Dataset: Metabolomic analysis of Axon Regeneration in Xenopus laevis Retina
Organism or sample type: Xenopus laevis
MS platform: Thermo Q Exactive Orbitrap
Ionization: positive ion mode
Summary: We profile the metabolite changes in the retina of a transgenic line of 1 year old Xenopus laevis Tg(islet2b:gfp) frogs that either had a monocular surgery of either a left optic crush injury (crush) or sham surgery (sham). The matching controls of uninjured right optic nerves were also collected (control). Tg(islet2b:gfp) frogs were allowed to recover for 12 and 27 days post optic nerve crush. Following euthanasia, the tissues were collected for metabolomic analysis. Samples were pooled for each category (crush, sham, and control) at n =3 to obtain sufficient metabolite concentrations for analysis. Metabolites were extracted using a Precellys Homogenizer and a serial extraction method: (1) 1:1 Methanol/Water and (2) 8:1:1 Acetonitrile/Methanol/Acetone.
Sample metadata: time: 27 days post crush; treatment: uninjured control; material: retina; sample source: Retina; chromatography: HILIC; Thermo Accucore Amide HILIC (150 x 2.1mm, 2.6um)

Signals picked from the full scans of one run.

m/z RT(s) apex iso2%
620.435 201 7.2e5 -
316.320 201 7.1e5 -
182.190 201 7.1e5 -
374.340 201 7.0e5 -
388.253 201 7.0e5 -
132.102 201 6.5e5 -
330.314 201 6.5e5 -
342.335 201 6.4e5 -
153.138 201 6.4e5 -
432.279 201 6.4e5 -
532.383 201 6.3e5 -
476.305 201 6.2e5 -
366.291 201 6.1e5 24
414.335 201 6.0e5 -
331.208 201 5.9e5 -
272.257 201 5.9e5 -
127.123 201 5.9e5 -
212.149 201 5.6e5 -
258.278 201 5.4e5 -
111.092 201 5.3e5 -
146.980 201 5.3e5 -
102.128 201 5.3e5 -
155.117 201 5.3e5 -
664.461 201 5.2e5 -
118.123 201 5.2e5 -
495.089 201 5.2e5 -
346.221 201 5.0e5 -
340.393 201 5.0e5 -
196.205 201 5.0e5 -
387.086 201 4.9e5 -
182.103 201 4.8e5 -
285.327 201 4.8e5 -
195.122 201 4.8e5 -
786.598 201 4.7e5 22
388.392 201 4.7e5 -
708.487 201 4.7e5 -
746.603 201 4.5e5 -
272.294 201 4.5e5 -
91.054 201 4.5e5 -
155.154 201 4.5e5 -
520.331 201 4.4e5 -
270.314 201 4.4e5 -
349.182 201 4.4e5 -
121.974 201 4.4e5 -
114.066 201 4.4e5 -
365.156 201 4.3e5 -
321.130 201 4.3e5 -
599.388 201 4.2e5 -
230.247 201 4.1e5 -
302.283 201 4.1e5 -
730.536 201 4.0e5 -
553.312 201 4.0e5 -
488.356 201 4.0e5 -
393.208 201 3.9e5 -
288.289 201 3.9e5 -
378.197 201 3.8e5 -
132.003 201 3.8e5 -
856.581 201 3.6e5 -
244.226 201 3.6e5 -
338.260 201 3.6e5 -
308.242 201 3.6e5 -
210.134 201 3.5e5 -
369.383 201 3.5e5 -
133.076 201 3.5e5 -
566.344 201 3.4e5 -
155.144 201 3.4e5 -
409.182 201 3.4e5 -
116.107 201 3.4e5 -
277.104 201 3.4e5 -
405.052 201 3.4e5 -
334.286 201 3.3e5 -
114.128 201 3.3e5 -
119.118 201 3.3e5 -
124.087 201 3.3e5 -
453.208 201 3.2e5 -
278.066 201 3.2e5 -
212.143 201 3.2e5 -
158.153 201 3.2e5 -
313.197 201 3.1e5 -
228.101 201 3.1e5 -
610.370 201 3.1e5 -
254.283 201 3.1e5 -
537.338 201 3.0e5 -
190.158 201 2.9e5 -
280.299 201 2.9e5 -
71.082 201 2.9e5 -
251.185 201 2.9e5 -
240.966 201 2.9e5 -
215.125 201 2.8e5 -
641.364 201 2.8e5 -
172.169 201 2.8e5 -
854.566 201 2.8e5 -
97.076 201 2.8e5 -
242.247 201 2.8e5 -
140.068 201 2.7e5 -
194.153 201 2.7e5 -
792.588 201 2.7e5 -
268.211 201 2.7e5 -
362.304 201 2.7e5 -
176.143 201 2.6e5 -
685.390 201 2.6e5 -
444.330 201 2.6e5 -
120.081 201 2.6e5 -
754.534 201 2.6e5 -
734.568 204 3.2e5 11
526.291 205 7.0e5 5
74.097 212 1.4e6 -
256.299 212 1.1e6 -
298.309 212 1.0e6 3
248.221 212 8.1e5 -
279.092 212 6.2e5 -
146.117 212 3.9e5 -
263.088 212 2.9e5 -
329.315 212 2.9e5 -
166.072 212 2.7e5 -
332.330 213 2.2e6 3
104.107 213 1.6e6 -
304.299 213 1.3e6 3
100.112 213 9.3e5 -
300.325 213 6.1e5 -
360.361 213 5.3e5 -
113.107 213 4.2e5 -
141.138 213 3.4e5 -
282.315 213 2.9e5 9
348.209 213 2.9e5 -
83.061 214 8.0e5 -
105.042 214 7.4e5 -
102.091 214 4.0e5 -
301.284 215 3.0e5 -
100.112 223 4.8e5 -
329.315 225 1.6e6 2
126.127 225 5.7e5 -
526.291 225 5.1e5 6
248.221 225 4.9e5 -
279.092 225 4.3e5 -
301.284 226 3.2e6 2
332.330 226 2.6e6 3
105.042 226 2.3e6 -
83.061 226 2.2e6 -
568.338 226 2.2e6 5
304.299 226 1.4e6 2
102.091 226 1.4e6 -
256.299 226 1.2e6 2
298.309 226 1.1e6 2
360.361 226 7.1e5 4
522.354 226 6.6e5 -
300.325 226 6.2e5 -
141.138 226 6.1e5 -
113.107 226 5.4e5 -
88.112 226 4.7e5 -
146.117 226 4.5e5 7
102.128 226 4.4e5 -
79.990 226 4.3e5 -
282.314 226 4.1e5 21
87.100 226 4.0e5 -
95.061 226 3.5e5 -
263.088 226 3.2e5 -
111.092 226 2.8e5 -
167.154 226 2.7e5 -
87.092 226 2.7e5 -
346.309 226 2.6e5 -
414.335 226 2.6e5 -
104.107 231 4.1e5 -
74.097 233 2.4e6 -
105.042 233 2.2e6 -
301.284 233 2.1e6 -
100.112 233 2.0e6 -
285.333 233 1.8e6 -
568.338 233 1.8e6 6
332.330 233 1.8e6 3
102.128 233 1.5e6 -
83.061 233 1.5e6 -
102.092 233 1.1e6 -
304.299 233 1.0e6 2
329.315 233 8.6e5 -
522.354 233 8.0e5 -
256.299 233 8.0e5 -
298.309 233 7.9e5 -
496.338 233 5.6e5 -
105.110 233 5.2e5 -
360.361 233 4.6e5 -
141.138 233 4.6e5 -
79.990 233 4.3e5 -
300.325 233 3.7e5 -
88.112 233 3.7e5 -
282.315 233 3.4e5 21
126.128 233 3.1e5 -
87.092 233 2.9e5 -
87.100 233 2.8e5 -
95.061 233 2.6e5 -
301.284 236 2.2e6 2
152.056 236 1.5e6 -
494.322 236 4.1e5 4
146.117 236 3.7e5 7
414.335 236 3.2e5 -
152.056 240 7.8e5 -
158.154 240 3.8e5 -
74.097 241 1.8e6 -
113.107 241 1.1e6 -
118.123 241 3.4e5 -
